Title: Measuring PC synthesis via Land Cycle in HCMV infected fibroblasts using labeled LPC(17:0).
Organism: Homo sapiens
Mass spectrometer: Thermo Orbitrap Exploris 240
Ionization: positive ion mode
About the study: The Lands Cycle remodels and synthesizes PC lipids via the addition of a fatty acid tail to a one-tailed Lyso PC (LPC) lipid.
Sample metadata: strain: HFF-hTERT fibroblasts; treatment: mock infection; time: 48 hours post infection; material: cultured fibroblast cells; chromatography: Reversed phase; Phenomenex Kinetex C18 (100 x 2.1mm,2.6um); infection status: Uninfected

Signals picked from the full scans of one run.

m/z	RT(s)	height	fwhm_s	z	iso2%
209.1172	59	7.4e4	41	-	-
660.5080	85	9.0e4	4	-	-
718.4665	85	7.6e4	4	-	-
492.6492	86	1.4e5	16	-	-
376.7320	86	5.9e4	8	-	-
1070.2127	86	5.0e4	3	-	-
430.6965	86	2.3e5	16	-	-
548.6108	86	2.1e5	18	-	-
781.4802	86	1.9e5	16	-	-
762.6198	86	1.4e5	10	-	-
428.6995	86	1.1e5	18	-	-
1012.2785	86	1.0e5	13	-	-
1132.1897	86	1.0e5	16	-	-
763.5813	86	8.2e4	15	-	-
725.4820	86	8.2e4	5	-	-
631.5910	86	8.0e4	13	-	-
517.6711	86	7.8e4	24	-	-
486.6581	86	7.1e4	17	-	-
952.3601	86	7.0e4	9	-	-
752.7093	86	6.8e4	10	-	-
602.5754	86	6.6e4	10	-	-
806.5023	86	6.2e4	15	-	-
399.7570	86	6.1e4	17	-	-
1308.0642	87	3.5e5	14	-	-
664.5277	87	2.9e5	12	1	91
840.3997	87	2.7e5	12	-	-
767.5755	87	2.1e5	13	-	-
776.5247	87	1.6e5	12	-	-
726.4802	87	1.5e5	10	-	-
760.6230	87	1.4e5	8	-	-
1293.1976	87	1.4e5	11	-	-
662.5306	87	1.4e5	16	-	-
1290.2397	87	1.2e5	11	-	-
374.7350	87	1.1e5	11	-	-
953.3581	87	1.0e5	6	1	65
1283.2875	87	1.0e5	9	-	-
771.5696	87	9.9e4	12	-	-
766.6140	87	9.9e4	10	-	-
635.5852	87	9.4e4	30	-	-
867.4184	87	9.1e4	17	-	-
790.4295	87	8.8e4	10	-	-
1368.0200	87	8.7e4	12	-	-
1285.2842	87	8.5e4	12	-	-
758.6259	87	8.5e4	15	-	-
804.5055	87	8.5e4	16	-	-
1292.2363	87	8.5e4	9	-	-
459.7125	87	8.1e4	13	-	-
964.3052	87	8.0e4	12	-	-
1136.1841	87	7.4e4	15	-	-
1279.2936	87	7.4e4	9	-	-
751.4652	87	7.1e4	11	-	-
946.4057	87	7.0e4	7	-	-
720.4890	87	6.9e4	17	1	-
494.6463	87	6.9e4	15	-	-
1287.2812	87	6.9e4	11	-	-
1130.1928	87	6.7e4	12	-	-
1066.3180	87	6.7e4	9	-	-
258.8177	87	6.5e4	16	-	-
754.4608	87	6.1e4	7	-	-
1275.3739	87	6.0e4	5	-	-
801.5463	87	5.9e4	14	-	-
955.8361	87	5.9e4	7	-	-
1022.2638	87	5.6e4	14	-	-
274.2739	87	5.6e4	11	-	-
778.4473	88	3.6e5	12	1	-
1306.0676	88	3.1e5	12	-	-
775.4891	88	3.0e5	16	-	-
774.5277	88	2.4e5	16	-	-
432.6936	88	2.1e5	17	-	-
608.5664	88	2.1e5	20	-	-
960.3112	88	1.9e5	16	-	-
1018.2698	88	1.8e5	12	-	-
896.3610	88	1.8e5	12	-	-
722.4860	88	1.8e5	16	-	-
1014.2756	88	1.6e5	15	-	-
781.4431	88	1.5e5	10	-	-
812.4189	88	1.4e5	7	1	55
1134.1870	88	1.3e5	7	-	-
1299.1155	88	1.3e5	7	-	-
633.5881	88	1.2e5	14	-	-
1291.2012	88	1.2e5	10	-	-
983.3360	88	1.1e5	14	-	-
434.6906	88	1.0e5	28	-	-
1304.1436	88	1.0e5	15	-	-
752.4635	88	1.0e5	9	-	-
1076.2290	88	9.3e4	13	-	-
1289.2037	88	8.8e4	13	-	-
799.5496	88	8.4e4	15	-	-
870.3773	88	8.2e4	10	-	-
1364.0256	88	8.0e4	12	-	-
1072.2345	88	8.0e4	11	-	-
797.5523	88	7.6e4	22	-	-
1320.2167	88	7.4e4	10	-	-
670.5187	88	7.4e4	19	-	-
1332.1241	88	7.3e4	16	-	-
1331.0892	88	7.2e4	17	-	-
776.4504	88	7.2e4	12	-	-
794.9520	88	6.8e4	6	-	-
952.3231	88	6.6e4	20	-	-
544.6166	88	6.5e4	23	-	-
